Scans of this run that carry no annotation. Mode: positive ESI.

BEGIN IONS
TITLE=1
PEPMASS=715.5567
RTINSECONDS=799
360.2883 16
359.2954 77
358.2797 33
357.2790 100
339.2694 10
277.2158 10
263.2024 15
249.1865 15
247.1689 10
223.1685 19
221.1543 15
209.1511 14
195.1370 29
189.1650 13
181.1251 13
177.1633 22
175.1475 9
163.1479 17
161.1273 9
159.1161 13
149.1354 12
135.1174 15
END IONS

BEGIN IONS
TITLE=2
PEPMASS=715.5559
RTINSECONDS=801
417.3157 18
416.3144 71
360.2957 22
359.2949 65
358.2829 24
357.2803 100
341.2820 33
323.2729 34
263.2002 14
249.1833 19
235.1703 13
221.1551 17
215.1789 13
209.1516 13
203.1794 11
195.1385 11
177.1286 11
163.1467 12
149.1325 27
135.1170 16
121.0994 11
109.1014 15
END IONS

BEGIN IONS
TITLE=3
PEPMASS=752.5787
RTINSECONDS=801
749.5104 11
360.2932 10
359.2908 21
358.2854 19
357.2795 100
339.2689 7
335.2564 12
321.2570 7
312.2655 5
311.2570 22
263.2025 10
261.2204 7
243.2080 5
221.1577 6
209.1453 5
207.1380 5
195.1329 11
191.1759 6
163.1441 5
161.1328 6
149.1320 10
109.1001 6
END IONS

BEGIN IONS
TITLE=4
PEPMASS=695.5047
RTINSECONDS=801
693.4791 8
535.3016 8
479.2165 8
397.2728 8
361.2018 9
348.2472 8
322.2474 18
321.2402 100
264.2693 17
232.2153 7
215.1771 8
175.1570 7
151.1113 9
END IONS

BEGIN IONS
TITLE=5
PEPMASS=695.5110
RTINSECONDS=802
695.5209 100
593.3448 2
552.5427 2
535.2805 3
479.2363 2
322.2461 6
321.2410 41
195.0994 2
END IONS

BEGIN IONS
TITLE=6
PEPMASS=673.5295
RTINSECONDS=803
358.2829 22
357.2764 100
339.2696 17
311.2676 10
300.2608 10
299.2571 67
281.2486 18
275.1982 7
263.2406 16
261.1807 9
245.2256 13
215.1797 16
201.1626 7
193.1200 7
149.1318 12
141.1254 21
135.1176 9
123.1163 8
119.0867 9
109.0997 9
107.0861 9
97.1009 7
END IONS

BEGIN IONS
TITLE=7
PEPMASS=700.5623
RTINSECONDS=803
697.5253 5
682.5574 4
575.5079 4
520.5128 7
502.5066 7
282.2808 11
265.2694 10
264.2681 100
252.2687 11
END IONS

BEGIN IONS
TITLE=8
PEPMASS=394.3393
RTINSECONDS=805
394.3450 100
323.2600 3
322.2535 11
251.1709 4
196.1704 3
134.0930 14
END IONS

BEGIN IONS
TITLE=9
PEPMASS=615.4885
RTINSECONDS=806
598.4927 30
597.4868 49
541.4609 27
523.4543 26
339.2920 26
337.2745 100
335.2602 71
275.2350 25
261.2214 57
175.1475 38
173.1321 24
161.1317 33
159.1165 28
147.1146 25
135.1169 48
133.1005 34
123.1144 21
121.0988 21
119.0836 30
109.0999 44
107.0828 27
95.0837 36
END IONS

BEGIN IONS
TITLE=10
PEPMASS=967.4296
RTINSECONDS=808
801.5451 13
800.5383 45
799.5316 100
522.3209 9
521.3131 5
519.2857 10
END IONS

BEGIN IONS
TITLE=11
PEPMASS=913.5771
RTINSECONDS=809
913.5892 100
685.4344 4
658.3102 6
347.0860 4
320.1865 4
233.1616 7
137.0554 4
END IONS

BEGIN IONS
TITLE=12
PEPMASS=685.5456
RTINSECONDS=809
685.5507 100
683.5402 10
576.4952 6
575.5121 20
571.4539 11
331.2598 18
313.2732 6
293.1743 7
263.2379 8
221.1141 7
191.1432 6
180.1424 8
161.1349 13
149.1369 7
133.1004 7
END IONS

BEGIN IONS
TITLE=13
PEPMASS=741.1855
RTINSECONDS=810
429.0919 8
416.0359 7
415.0353 18
361.0229 7
360.0291 16
359.0284 54
355.0692 17
345.9750 9
344.9728 21
341.0143 6
301.0593 13
300.0612 27
299.0608 100
285.0109 11
282.0521 6
281.0520 14
240.0921 7
239.0959 32
225.0430 20
221.0840 6
167.0545 39
149.0438 19
END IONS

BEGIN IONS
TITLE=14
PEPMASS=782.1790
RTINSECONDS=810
782.1877 100
431.0845 4
374.0954 4
373.0916 6
372.1023 4
362.0265 4
361.0258 6
360.0304 4
359.0652 5
359.0275 6
358.0735 7
357.0665 14
356.0710 9
355.0696 9
301.0609 7
300.0607 6
299.0648 7
285.0070 3
225.0578 4
224.0609 4
223.0616 8
184.0739 10
END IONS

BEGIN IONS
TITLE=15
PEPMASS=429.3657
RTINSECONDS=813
429.3706 12
427.3019 7
275.1960 7
233.1534 7
219.1368 12
215.1384 6
205.1226 20
201.1268 10
192.1072 7
191.1081 28
189.1250 7
187.1122 5
177.0889 29
175.1111 7
166.0962 9
165.0894 100
163.1099 22
159.1172 6
149.0940 11
137.0936 8
135.0792 8
133.1010 5
END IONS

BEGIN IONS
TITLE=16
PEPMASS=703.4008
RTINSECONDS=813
703.4073 78
701.5384 6
701.4348 6
690.4006 6
689.3958 13
686.4044 7
685.3970 10
673.3776 8
672.3818 42
671.3844 100
669.3865 5
646.3799 10
645.3729 34
632.3185 5
631.3182 9
629.3403 5
522.5293 5
497.2776 19
483.2283 10
441.2150 6
264.2656 6
228.1511 9
END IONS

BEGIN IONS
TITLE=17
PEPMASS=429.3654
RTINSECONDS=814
429.3689 11
233.1522 7
219.1387 14
215.1433 5
205.1211 25
201.1274 6
191.1066 27
189.1280 4
187.1112 6
177.1248 5
177.0907 28
175.1113 10
166.0929 12
165.0902 100
163.1111 22
149.0946 15
137.0953 5
135.0797 6
END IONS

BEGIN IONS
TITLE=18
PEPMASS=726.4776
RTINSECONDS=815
687.4395 15
686.4352 43
685.4367 100
685.3758 8
682.4327 10
681.4250 9
681.3809 5
664.4577 5
627.3794 5
626.3734 7
625.3655 19
608.3943 13
593.3468 6
570.3108 7
569.3049 15
552.3292 11
551.3315 6
513.2384 11
496.2646 6
495.2596 12
457.1743 5
239.1423 5
END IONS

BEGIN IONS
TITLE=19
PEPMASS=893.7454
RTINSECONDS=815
430.3761 32
429.3722 100
219.1356 5
205.1208 5
191.1072 5
166.0934 4
165.0896 36
163.1103 6
END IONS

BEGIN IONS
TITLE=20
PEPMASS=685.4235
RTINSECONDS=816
685.4335 100
683.5325 9
629.4685 3
592.3726 3
575.5059 6
573.4861 3
571.3124 3
570.3062 4
553.3240 2
537.2681 2
514.2435 2
513.2501 2
482.2182 2
297.1333 4
295.1505 3
257.1991 2
181.0883 3
179.0642 3
83.0842 2
END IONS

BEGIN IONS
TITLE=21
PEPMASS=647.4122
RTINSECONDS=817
647.4200 100
645.4479 2
628.5692 2
593.3722 2
592.3565 5
591.3577 11
537.3332 2
536.2971 7
535.2979 14
480.2401 8
479.2299 13
424.1703 2
423.1668 6
368.1039 1
367.1139 4
291.0764 1
209.0736 1
203.1775 2
187.1470 1
173.1384 2
135.1155 2
123.1155 1
END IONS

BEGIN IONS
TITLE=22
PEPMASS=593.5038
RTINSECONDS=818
576.5001 8
575.4982 12
338.3549 4
338.2768 18
337.2719 70
314.2771 21
313.2747 100
311.3209 4
310.3068 8
263.2356 11
245.2228 5
239.2384 7
175.1468 7
137.1309 4
111.0763 4
109.0988 7
95.0802 5
81.0711 5
END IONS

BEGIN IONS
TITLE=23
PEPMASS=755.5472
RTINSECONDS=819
576.4984 15
575.5051 26
445.2905 6
338.2725 27
337.2726 81
314.2758 23
313.2732 100
313.2326 6
264.2117 5
263.2400 7
257.2545 5
245.2249 6
184.0684 12
163.1100 5
161.1347 5
147.1147 7
133.0971 5
131.0880 7
123.1161 9
123.0440 7
109.1000 7
81.0692 5
END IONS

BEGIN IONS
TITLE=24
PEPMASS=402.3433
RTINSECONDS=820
247.9337 5
215.1480 5
192.1150 5
178.0957 16
177.0903 100
163.0719 4
151.0741 7
150.0677 12
149.0553 7
138.0659 42
137.0586 87
136.0531 28
123.0757 5
121.0655 15
109.0631 4
END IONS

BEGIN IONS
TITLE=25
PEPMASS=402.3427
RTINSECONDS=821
191.1057 7
178.0939 11
177.0905 68
163.0737 11
150.0675 14
149.0968 5
138.0651 34
137.0582 100
136.0495 24
121.0656 5
109.0644 5
END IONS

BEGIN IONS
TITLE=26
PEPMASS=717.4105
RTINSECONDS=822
717.4200 11
704.4083 12
703.4011 33
702.4006 87
688.4105 5
687.4119 6
671.4133 14
670.4089 53
669.4033 100
660.3495 7
655.3877 7
498.2796 7
497.2760 26
481.2482 5
416.3004 9
402.2868 11
228.1480 4
214.1349 4
END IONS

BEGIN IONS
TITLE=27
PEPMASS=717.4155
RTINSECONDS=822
717.4249 15
704.4056 13
703.4056 46
702.4028 100
702.2908 5
688.4229 4
687.4133 11
671.4118 14
670.4108 62
669.4042 98
655.3848 4
514.2487 8
498.2838 7
497.2807 24
481.2490 7
441.2166 4
417.3044 5
416.3021 15
403.2898 5
402.2886 19
228.1465 5
END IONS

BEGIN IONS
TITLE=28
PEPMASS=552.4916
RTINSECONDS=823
550.6301 7
281.2692 6
280.2628 16
263.2546 22
262.2537 100
251.2607 6
250.2538 21
94.0648 4
END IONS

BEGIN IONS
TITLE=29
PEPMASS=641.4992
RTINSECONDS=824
400.2851 5
399.2820 15
382.2746 7
381.2755 23
330.2722 4
313.2514 5
312.2608 11
295.2432 17
294.2432 50
280.2628 7
267.2483 15
266.2466 67
249.2198 4
238.2237 22
237.2206 100
219.2061 6
163.0705 9
145.0595 54
135.1175 5
123.1158 8
121.1006 7
106.0474 14
END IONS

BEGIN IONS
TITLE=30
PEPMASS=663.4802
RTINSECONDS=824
645.4819 15
608.3990 14
607.3944 25
577.4622 6
576.4547 57
558.4557 5
553.3317 4
552.3356 17
551.3254 59
497.2774 6
496.2673 40
495.2661 100
440.2016 9
439.1991 34
435.2799 5
422.2665 10
421.2627 41
403.2529 4
383.1462 9
334.2356 8
211.0319 5
128.0307 9
END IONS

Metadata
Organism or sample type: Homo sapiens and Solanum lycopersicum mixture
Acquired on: maXis
Run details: extract: 70/30 methanol/water, SPE Oasis HLB; material: mixture of human serum (NIST SRM 1950), human fecal extracts and tomato seedling extract; serum percent: 0
Data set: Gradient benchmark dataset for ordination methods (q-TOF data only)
